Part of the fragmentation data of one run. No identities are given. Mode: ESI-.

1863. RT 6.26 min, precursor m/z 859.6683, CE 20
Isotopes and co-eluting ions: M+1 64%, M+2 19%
mz:
117.0475 133.0397 255.2260 255.2466 259.8833 330.8946 405.8538 457.8489 586.6773 587.0440 636.9940 750.4096 800.6554 814.1629 859.6647
Relative:
87 82 82 187 78 78 78 78 123 164 105 78 78 169 999

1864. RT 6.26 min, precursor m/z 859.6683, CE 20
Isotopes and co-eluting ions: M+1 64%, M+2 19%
mz:
176.8432 191.0746 252.8424 255.2242 264.9356 437.5338 859.6608
Relative:
49 49 46 81 46 46 999

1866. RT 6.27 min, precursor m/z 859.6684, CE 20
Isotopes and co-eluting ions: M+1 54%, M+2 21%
mz:
156.9780 231.0654 255.2328 256.2460 294.0242 402.1381 500.6814 549.4909 797.6691 821.0883 843.6389 849.6426 850.6157 859.6750
Relative:
52 41 43 52 43 41 43 41 48 41 67 67 50 999

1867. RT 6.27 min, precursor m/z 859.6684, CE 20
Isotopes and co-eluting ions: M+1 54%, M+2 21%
mz:
132.8692 243.0985 255.2464 256.2450 299.7647 435.4188 459.0867 824.5721 856.7761 859.6746
Relative:
105 64 102 154 64 64 64 79 64 999

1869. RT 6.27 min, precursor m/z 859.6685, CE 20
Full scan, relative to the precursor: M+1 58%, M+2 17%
mz:
137.1793 203.9622 255.2307 312.3287 316.1150 427.9088 600.7180 615.3960 799.4848 859.6636
Relative:
57 170 211 69 88 54 57 60 57 999

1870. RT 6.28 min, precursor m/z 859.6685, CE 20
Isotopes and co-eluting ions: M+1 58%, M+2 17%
mz:
214.9719 219.2107 255.2269 396.2099 402.2872 439.0910 728.4438
Relative:
566 566 633 566 566 999 633

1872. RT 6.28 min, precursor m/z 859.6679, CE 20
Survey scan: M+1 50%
mz:
100.9356 153.0005 255.2361 292.0550 345.9157 389.8411 445.0923 656.5765 719.4149 766.5588 788.4270 826.6027 849.6243 851.6520 853.6490 857.7001 859.6739
Relative:
78 63 90 57 57 51 57 57 51 54 81 99 51 135 75 267 999

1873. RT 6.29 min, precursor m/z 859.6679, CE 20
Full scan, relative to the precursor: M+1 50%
mz:
195.8465 339.2086 396.1278 652.5104 653.7227 823.5743
Relative:
513 864 621 999 459 594

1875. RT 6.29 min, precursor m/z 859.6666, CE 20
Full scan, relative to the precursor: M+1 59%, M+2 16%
mz:
100.9306 123.0387 136.8872 187.9384 209.7691 221.8397 221.9867 234.9624 255.2415 448.1332 460.3110 678.6029 754.5357 760.9196 762.5496 859.6728
Relative:
170 290 170 170 180 220 200 330 631 250 250 170 170 170 170 999

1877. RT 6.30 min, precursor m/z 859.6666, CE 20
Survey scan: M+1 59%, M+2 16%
mz:
297.0241 485.8253 505.2029 716.2286 799.5919 859.6632
Relative:
69 69 69 69 106 999

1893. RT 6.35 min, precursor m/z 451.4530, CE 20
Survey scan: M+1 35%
mz:
127.8792 223.1174 408.4171 433.4284 451.4563
Relative:
9 8 7 9 999

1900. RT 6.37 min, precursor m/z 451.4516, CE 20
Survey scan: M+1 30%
mz:
451.4571 451.6566
Relative:
999 15

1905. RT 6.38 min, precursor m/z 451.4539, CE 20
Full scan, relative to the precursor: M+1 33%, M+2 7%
mz:
451.3883 451.4529
Relative:
11 999

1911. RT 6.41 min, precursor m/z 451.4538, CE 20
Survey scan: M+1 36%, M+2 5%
mz:
208.8509 285.0208 346.8966 433.4376 451.4562
Relative:
13 8 12 9 999

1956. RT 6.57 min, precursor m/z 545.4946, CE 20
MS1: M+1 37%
mz:
461.4800 492.3788 501.5079 502.5096 503.4918 504.4885 505.4943 545.4894
Relative:
21 11 999 460 231 154 11 712

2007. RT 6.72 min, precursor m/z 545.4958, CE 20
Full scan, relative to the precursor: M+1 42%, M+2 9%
mz:
266.8932 308.9758 328.0588 461.4874 462.4906 464.8454 501.5091 502.5092 503.4915 504.4920 545.4976
Relative:
13 11 24 72 13 14 999 443 329 81 822

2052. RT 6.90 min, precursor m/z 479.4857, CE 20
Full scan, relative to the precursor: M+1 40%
mz:
125.9726 479.4854
Relative:
22 999

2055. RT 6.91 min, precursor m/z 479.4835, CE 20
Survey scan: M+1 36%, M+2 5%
mz:
199.8083 355.0963 403.7267 479.4886
Relative:
5 5 6 999

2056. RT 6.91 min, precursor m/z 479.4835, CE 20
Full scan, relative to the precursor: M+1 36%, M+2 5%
mz:
479.4172 479.4854 479.7060 479.7646
Relative:
8 999 10 6

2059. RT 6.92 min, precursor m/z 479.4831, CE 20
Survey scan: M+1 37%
mz:
344.3702 479.4843
Relative:
6 999

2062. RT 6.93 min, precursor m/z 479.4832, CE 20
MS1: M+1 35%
mz:
479.4097 479.4832 479.9723
Relative:
5 999 16

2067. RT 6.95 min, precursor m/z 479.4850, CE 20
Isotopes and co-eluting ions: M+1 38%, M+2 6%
mz:
479.4844 479.5776 479.6278 479.7214
Relative:
999 11 40 10

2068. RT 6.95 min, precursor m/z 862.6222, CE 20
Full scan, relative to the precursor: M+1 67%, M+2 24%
mz:
242.0865 257.0848 263.0508 263.0665 283.1216 284.0696 284.1221 316.0840 316.1001 317.1012 385.1903 428.8198 453.2274 454.2472 520.2879 630.2552 632.1874 862.6163
Relative:
5 6 21 23 6 9 6 6 11 7 10 17 12 6 6 9 8 999

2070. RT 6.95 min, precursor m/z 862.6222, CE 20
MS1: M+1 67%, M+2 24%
mz:
242.0937 316.1143 317.0990 317.1185 453.2238 454.2421 778.5892 828.6445 848.5884 862.6208
Relative:
8 7 7 6 32 7 6 5 12 999

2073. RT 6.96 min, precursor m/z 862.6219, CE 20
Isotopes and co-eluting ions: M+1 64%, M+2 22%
mz:
263.0522 263.0812 283.1150 284.1167 317.1125 326.1721 385.1736 436.2323 453.2283 454.2393 462.2644 522.2993 862.6218
Relative:
5 8 6 8 9 5 16 9 9 6 7 7 999

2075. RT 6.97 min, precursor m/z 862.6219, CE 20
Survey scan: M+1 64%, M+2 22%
mz:
242.0909 249.1061 249.2643 257.0893 263.0695 271.1177 284.1270 316.1062 317.1048 352.1869 385.1625 385.1817 414.0898 453.2241 557.3329 615.9574 828.6265 862.6224
Relative:
8 11 12 19 11 6 11 7 38 8 16 6 7 23 8 10 7 999

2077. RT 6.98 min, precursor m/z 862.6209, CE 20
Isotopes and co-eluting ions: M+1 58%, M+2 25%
mz:
178.8509 205.0614 259.0562 271.1282 283.1239 284.1350 324.1314 385.1659 453.2243 521.3098 661.2006 828.6367 829.6579 862.6202
Relative:
7 6 8 7 10 7 7 6 5 12 11 7 21 999

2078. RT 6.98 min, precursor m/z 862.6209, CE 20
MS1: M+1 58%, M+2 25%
mz:
197.2421 242.0790 257.0857 263.0615 310.2461 316.0922 326.1511 385.1809 453.2293 454.2602 521.2847 539.4771 616.4042 862.6195
Relative:
9 7 8 14 7 5 5 8 14 5 7 8 6 999

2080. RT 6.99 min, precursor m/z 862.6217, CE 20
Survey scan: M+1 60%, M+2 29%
mz:
230.0825 242.0777 284.0816 284.1207 317.1344 352.1901 369.8948 370.1647 385.1707 453.2248 521.3096 589.3724 803.5606 829.6401 858.8539 862.6153
Relative:
16 10 7 14 8 6 15 5 5 12 17 8 5 10 9 999

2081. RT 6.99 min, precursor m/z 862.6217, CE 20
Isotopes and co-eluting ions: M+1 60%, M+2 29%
mz:
242.0827 257.0768 257.0919 263.0695 283.1112 284.1295 317.1117 318.1062 358.9496 385.1726 413.0026 453.2280 455.2437 521.3174 657.4395 803.5795 840.0692 862.6240
Relative:
6 6 17 7 5 6 9 5 6 17 7 6 7 7 7 22 10 999

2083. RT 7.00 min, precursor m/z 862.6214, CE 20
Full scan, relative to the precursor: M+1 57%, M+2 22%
mz:
113.0031 182.8327 188.9459 276.0704 284.1339 302.1023 317.0945 352.1819 357.2963 439.2209 453.2411 534.2983 801.5280 828.6353 829.6017 844.5903 849.5440 862.6232
Relative:
5 8 7 7 7 9 7 5 7 6 10 8 5 6 7 5 13 999

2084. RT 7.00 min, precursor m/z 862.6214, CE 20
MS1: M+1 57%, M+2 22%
mz:
242.0816 250.0610 263.0555 278.0768 285.1234 317.1063 352.1929 453.2470 521.3062 544.7990 589.3430 828.6304 862.6216
Relative:
7 8 6 12 6 41 5 11 6 6 10 9 999

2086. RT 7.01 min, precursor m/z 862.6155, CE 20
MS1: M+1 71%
mz:
212.0763 263.0589 283.1285 316.1128 317.1260 318.1129 385.1930 387.1817 394.2208 432.3072 506.2783 521.3004 602.3361 690.5168 803.5624 803.7204 829.6374 862.6177
Relative:
7 27 11 6 6 6 34 8 5 37 6 34 7 6 7 27 8 999

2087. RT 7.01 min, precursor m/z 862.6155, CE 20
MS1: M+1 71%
mz:
134.8887 242.0883 258.0940 263.0656 283.1213 284.1306 317.1101 359.7170 385.1962 428.0789 457.0789 521.1976 589.3528 817.7712 819.6044 828.6218 829.6373 862.6144
Relative:
8 9 14 13 10 9 12 10 47 8 11 10 9 9 8 16 8 999

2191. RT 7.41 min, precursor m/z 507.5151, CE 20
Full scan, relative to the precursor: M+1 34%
mz:
108.1303 507.5159
Relative:
6 999

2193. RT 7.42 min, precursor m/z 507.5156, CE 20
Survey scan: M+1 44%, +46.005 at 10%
mz:
499.6460 507.5149
Relative:
14 999

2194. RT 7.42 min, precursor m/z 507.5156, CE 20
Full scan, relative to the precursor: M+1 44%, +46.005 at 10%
mz:
421.7546 507.5152
Relative:
5 999

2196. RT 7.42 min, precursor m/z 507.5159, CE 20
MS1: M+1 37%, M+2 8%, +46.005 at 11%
mz:
507.5155 507.6440 507.8062
Relative:
999 10 13

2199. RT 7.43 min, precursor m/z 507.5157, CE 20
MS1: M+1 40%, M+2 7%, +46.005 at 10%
mz:
489.5020 507.5163
Relative:
6 999

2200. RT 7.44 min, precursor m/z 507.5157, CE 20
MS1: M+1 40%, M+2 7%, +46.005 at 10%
mz:
499.7683 507.5153
Relative:
8 999

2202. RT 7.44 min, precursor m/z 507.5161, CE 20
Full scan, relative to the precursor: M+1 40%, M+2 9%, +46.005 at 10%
mz:
499.3744 507.5155
Relative:
9 999

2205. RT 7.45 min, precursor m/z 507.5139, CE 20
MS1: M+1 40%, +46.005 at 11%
mz:
499.0510 507.5159
Relative:
18 999

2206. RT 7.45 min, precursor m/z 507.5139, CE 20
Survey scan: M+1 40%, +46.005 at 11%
mz:
489.4991 507.5149
Relative:
6 999

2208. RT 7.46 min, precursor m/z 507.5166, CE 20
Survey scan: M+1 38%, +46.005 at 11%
mz:
489.4975 507.5177
Relative:
7 999

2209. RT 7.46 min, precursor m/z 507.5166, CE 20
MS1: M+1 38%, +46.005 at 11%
mz:
434.3705 507.5161
Relative:
5 999

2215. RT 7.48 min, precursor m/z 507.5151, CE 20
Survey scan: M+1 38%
mz:
332.7514 507.5153
Relative:
8 999

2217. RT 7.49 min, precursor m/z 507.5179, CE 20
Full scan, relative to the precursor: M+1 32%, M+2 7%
mz:
185.8324 312.9072 426.9133 431.0041 484.1120 507.5196
Relative:
5 5 9 8 13 999

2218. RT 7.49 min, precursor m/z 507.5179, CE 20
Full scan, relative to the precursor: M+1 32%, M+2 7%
mz:
446.3245 507.5153
Relative:
9 999

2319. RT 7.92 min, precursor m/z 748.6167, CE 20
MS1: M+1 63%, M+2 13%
mz:
100.9368 149.0497 149.0631 188.0907 189.0938 191.0076 202.1015 203.1062 256.1504 271.1647 272.1675 341.2293 392.2784 530.8941 588.1136 612.4993 680.5669 748.6157
Relative:
8 10 44 27 10 30 40 33 10 19 9 11 9 24 8 17 19 999

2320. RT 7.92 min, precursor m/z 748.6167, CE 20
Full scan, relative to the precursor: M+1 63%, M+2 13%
mz:
149.0637 162.0706 171.0762 173.0538 188.0840 202.0960 203.1029 256.1555 271.1830 339.2308 393.2671 460.3694 475.3570 476.3706 559.9426 689.4644 734.6092 748.6190
Relative:
35 19 19 9 58 11 23 13 9 11 9 9 22 15 21 7 12 999

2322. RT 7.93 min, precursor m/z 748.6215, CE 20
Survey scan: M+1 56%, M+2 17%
mz:
149.0623 150.0691 187.1503 188.0832 188.0920 202.1038 203.0988 203.1102 256.1492 256.1638 271.1740 338.2404 339.2461 403.7800 407.2911 425.9805 464.4673 748.6152
Relative:
20 14 9 44 26 29 22 38 23 10 37 27 13 10 9 14 38 999

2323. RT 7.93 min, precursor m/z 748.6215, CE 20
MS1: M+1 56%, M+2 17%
mz:
149.0560 173.0590 188.0805 188.0908 189.0904 202.1053 203.1066 256.1500 257.1394 271.1670 285.1959 339.2392 405.3008 408.3056 475.3725 518.7167 684.8958 748.6221
Relative:
14 21 17 16 31 46 18 30 11 11 16 29 11 9 12 9 10 999

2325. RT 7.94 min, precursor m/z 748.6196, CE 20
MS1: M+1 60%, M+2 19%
mz:
149.0614 149.0718 188.0827 189.0852 201.0984 202.0954 203.0959 203.1142 256.1456 257.1509 271.1679 324.2267 339.2468 407.2987 475.3521 476.3549 544.4351 748.6181
Relative:
30 36 18 15 11 41 12 13 19 13 15 12 22 9 19 9 9 999

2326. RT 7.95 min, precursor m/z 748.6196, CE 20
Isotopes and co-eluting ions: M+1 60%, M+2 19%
mz:
149.0525 149.0648 150.0597 176.0777 184.1044 188.0565 188.0748 189.0948 202.1147 203.1108 256.1498 271.1793 284.1876 336.8182 339.2369 407.2957 543.4336 748.6176
Relative:
55 30 15 12 9 33 9 11 8 17 17 16 7 11 17 20 10 999

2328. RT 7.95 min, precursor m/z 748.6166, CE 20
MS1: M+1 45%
mz:
149.0628 151.0761 186.0665 188.0706 188.0868 189.0999 202.0933 203.1042 256.1446 271.1755 272.1793 339.2307 340.2424 407.2957 528.5316 563.9366 611.4801 748.6174
Relative:
62 11 11 12 29 11 31 36 22 23 23 45 16 14 10 9 23 999

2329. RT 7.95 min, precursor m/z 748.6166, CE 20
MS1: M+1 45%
mz:
149.0470 149.0629 161.0609 174.0668 176.0801 188.0881 189.0852 202.0975 203.1096 256.1570 257.1530 271.1718 284.1844 408.2921 460.3382 528.4041 733.6053 748.6182
Relative:
14 32 20 10 12 28 7 48 11 11 10 22 8 16 10 13 8 999

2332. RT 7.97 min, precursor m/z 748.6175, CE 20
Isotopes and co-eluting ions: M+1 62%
mz:
149.0615 188.0757 202.0958 203.1055 256.1531 263.8894 271.1732 407.2966 409.3024 423.1956 475.3431 475.3938 492.1027 684.4892 707.5604 731.0886 746.4117 748.6153
Relative:
50 25 21 14 15 13 26 9 8 7 13 7 8 7 7 26 7 999

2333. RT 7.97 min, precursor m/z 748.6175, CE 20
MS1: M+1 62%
mz:
149.0547 174.0658 188.0778 188.0900 190.0821 202.1049 256.1493 257.1503 271.1757 339.2277 339.2484 340.2417 489.3815 544.4200 653.5179 735.7469 737.9554 748.6198
Relative:
110 10 52 41 37 16 28 17 12 15 14 15 11 13 9 22 12 999

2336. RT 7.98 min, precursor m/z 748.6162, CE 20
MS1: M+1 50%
mz:
136.0494 149.0521 149.0649 188.0864 188.0989 203.1052 256.1481 271.1452 299.1958 324.2148 339.2437 405.2876 407.2797 408.3093 611.4833 637.1591 682.5795 748.6191
Relative:
17 15 100 46 18 19 49 14 15 10 16 10 21 13 15 19 27 999

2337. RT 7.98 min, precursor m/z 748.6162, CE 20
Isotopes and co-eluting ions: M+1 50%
mz:
149.0615 150.0548 162.0610 188.0785 189.0997 202.0987 203.1123 208.9499 256.1346 270.1661 272.1808 359.6648 379.2722 475.3650 542.4156 597.5389 611.5026 748.6187
Relative:
62 9 26 50 12 32 26 13 12 10 16 9 11 15 9 11 9 999

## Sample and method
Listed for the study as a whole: Arabidopsis thaliana, Oryza sativa, Solanum melongena, blank sample
Mass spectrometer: Waters XEVO-G2QTOF
Project: A lipidome atlas in MS-DIAL 4 (Plants study)
